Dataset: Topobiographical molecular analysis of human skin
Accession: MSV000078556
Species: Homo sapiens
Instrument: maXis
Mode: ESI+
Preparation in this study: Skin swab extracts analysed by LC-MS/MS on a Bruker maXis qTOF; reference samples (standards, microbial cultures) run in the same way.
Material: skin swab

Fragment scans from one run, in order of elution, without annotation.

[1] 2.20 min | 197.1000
strong (>30%): 151.040 179.069
medium (5-30%): 108.021 123.084 125.060 137.052 151.075 152.044 153.044 158.960 170.051 180.075
weak (<5%): 91.054 101.999 138.059 138.080 141.059 169.140

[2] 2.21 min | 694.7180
strong (>30%): 110.069 111.078 127.084 158.118 272.105 351.158 398.186 430.209 493.043 521.564 527.235 546.772 574.910 611.281 674.812 688.805 691.274 691.779

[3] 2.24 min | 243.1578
strong (>30%): 132.101 197.128
medium (5-30%): 129.066 133.105 153.093 169.131 186.124 198.131 199.062 225.120 241.109
weak (<5%): 139.113 141.074 168.107 169.082 191.105 199.098 209.138

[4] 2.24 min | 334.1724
strong (>30%): 137.062 149.059 188.071
medium (5-30%): 97.030 105.032 120.080 133.089 146.060 147.112 151.100 155.056 167.069 187.097 205.096 259.070 271.102 315.120 317.169

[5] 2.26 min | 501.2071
strong (>30%): 498.145 498.651 499.143
medium (5-30%): 153.053 154.072 170.059 185.081 191.047 196.082 199.092 229.074 313.154 378.722 431.261 432.137 453.163 498.904 499.305

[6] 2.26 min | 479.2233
strong (>30%): 185.080 194.056 197.079 209.081 227.092 281.101 311.114
medium (5-30%): 97.028 133.047 145.046 153.053 182.057 210.085 228.097 251.092 263.091 299.108 317.123

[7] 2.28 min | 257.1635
strong (>30%): 137.059 163.075 165.090 181.090 221.122
medium (5-30%): 105.075 122.037 133.064 138.054 138.986 143.006 158.086 164.085 195.100 228.118 228.863 229.947 251.143

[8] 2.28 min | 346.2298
strong (>30%): 133.085 327.200
medium (5-30%): 149.061 164.080 166.074 177.112 178.111 185.080 187.107 211.074 215.103 221.137 239.148 247.128 284.177 293.116 328.206 329.204

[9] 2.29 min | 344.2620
strong (>30%): 133.086 163.076 327.200
medium (5-30%): 105.034 164.078 177.112 187.106 215.102 221.138 247.131 283.173 328.204
weak (<5%): 106.038 132.101 185.079 239.148 284.174 329.206

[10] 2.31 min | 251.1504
strong (>30%): 116.965 137.140 151.056 151.090 152.111 174.068 174.099 179.005 183.109 205.195 232.178 233.075 233.097 235.114 235.138 236.066 236.139 236.161

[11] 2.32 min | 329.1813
strong (>30%): 149.059
medium (5-30%): 91.058 105.032 110.075 119.054 126.095 127.111 136.075 155.103 166.088 185.165 191.020 195.048 215.139 229.154 312.095 326.103 327.174

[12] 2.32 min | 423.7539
strong (>30%): 132.101 181.061 186.116 199.105 207.134 222.136 235.126 243.061 247.128 272.121 291.084 342.203 358.160 362.221 396.691 408.231 420.755 422.225

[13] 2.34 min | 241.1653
strong (>30%): 132.101 197.127
medium (5-30%): 95.049 105.058 113.076 119.083 129.066 133.107 141.063 163.072 165.096 178.123 181.129 195.175 205.079 223.103 232.092 239.086

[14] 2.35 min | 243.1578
strong (>30%): 132.103 197.128 241.140
medium (5-30%): 125.094 129.067 133.096 141.062 149.095 151.117 152.111 169.123 179.130 198.131 207.139 209.087 209.150 211.134 225.123

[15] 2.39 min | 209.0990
strong (>30%): 95.083 105.034 121.099 123.081 149.058 153.052 191.121 207.096 207.135
medium (5-30%): 113.062 120.095 131.089 133.006 149.096 154.095 160.029 186.040 192.070

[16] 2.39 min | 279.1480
strong (>30%): 120.082 141.093 259.022
medium (5-30%): 121.081 129.068 139.075 162.103 175.029 190.133 192.137 198.125 207.102 221.106 241.017 243.126 261.112 277.113 277.146

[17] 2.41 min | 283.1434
strong (>30%): 281.135
medium (5-30%): 78.881 111.079 153.051 160.120 167.067 186.092 193.092 205.088 206.153 210.090 212.102 218.976 224.100 265.109 265.143 265.176 267.146

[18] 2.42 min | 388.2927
strong (>30%): 133.087 371.228
medium (5-30%): 177.112 209.154 221.138 265.161 327.200 372.230 373.231
weak (<5%): 134.089 175.095 178.114 207.136 239.153 266.174 283.174 284.184 343.241

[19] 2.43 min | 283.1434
strong (>30%): 265.141 266.146 281.134
medium (5-30%): 127.082 141.068 143.068 151.038 163.100 179.085 180.047 187.148 191.108 200.081 207.094 211.095 251.099 264.180 281.108

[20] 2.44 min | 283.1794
strong (>30%): 265.139 281.136
medium (5-30%): 125.019 129.069 149.046 151.036 178.065 179.042 195.089 196.073 198.111 201.995 203.144 209.116 241.244 266.143 267.132 276.104

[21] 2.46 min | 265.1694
strong (>30%): 105.069 193.086
medium (5-30%): 111.044 121.101 145.063 147.082 155.103 159.079 159.118 173.133 175.076 201.127 211.110 217.119 227.070 229.122 247.130 249.110

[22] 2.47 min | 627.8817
strong (>30%): 265.142 283.153 365.139
medium (5-30%): 129.104 253.096 311.148 339.132 352.164 371.201 378.153 407.139 414.910 459.131 480.216 496.245 503.785 557.786 620.773

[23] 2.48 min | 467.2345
strong (>30%): 219.153 237.038 239.057 251.135 261.103 271.095 280.056 296.167 323.165 375.664 396.687 410.230 435.221 449.183 449.253 463.906 464.173 465.185

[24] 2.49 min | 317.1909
strong (>30%): 149.060 174.102
medium (5-30%): 94.065 105.032 105.068 108.058 109.098 132.069 132.102 148.099 157.132 158.073 173.874 175.104 202.097 220.104 265.134 299.093

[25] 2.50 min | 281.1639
strong (>30%): 94.067 120.082 141.127 167.106 171.087 201.100 213.129 223.124 231.079 233.075 236.105 238.143 247.128 253.113 256.083 263.127 265.142 279.118

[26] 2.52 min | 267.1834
strong (>30%): 173.098 209.114 265.105 265.137
medium (5-30%): 109.068 135.078 136.039 136.075 145.030 145.049 163.123 186.078 200.047 203.141 215.107 222.973 223.204 249.109

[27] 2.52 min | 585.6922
strong (>30%): 129.104 181.043 197.077 269.151 283.155 323.144 337.106 339.148 365.135 387.134 434.206 439.463 471.263 481.230 538.293 570.594 583.206 583.614

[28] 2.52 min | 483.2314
strong (>30%): 148.053 183.039 186.122 187.053 207.033 243.120 250.074 267.159 283.160 372.173 382.193 395.124 398.122 400.701 440.497 450.738 459.536 470.232

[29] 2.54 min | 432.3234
strong (>30%): 133.085 415.254
medium (5-30%): 177.112 221.139 265.162 309.189 327.200 416.257
weak (<5%): 134.088 135.090 175.097 178.116 265.125 283.175 371.230 372.232 397.244 417.258

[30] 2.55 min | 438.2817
strong (>30%): 108.019 112.082 120.084 163.076 171.093 173.133 175.074 198.142 223.103 232.105 237.145 246.989 273.135 281.152 318.184 371.805 430.732 434.761
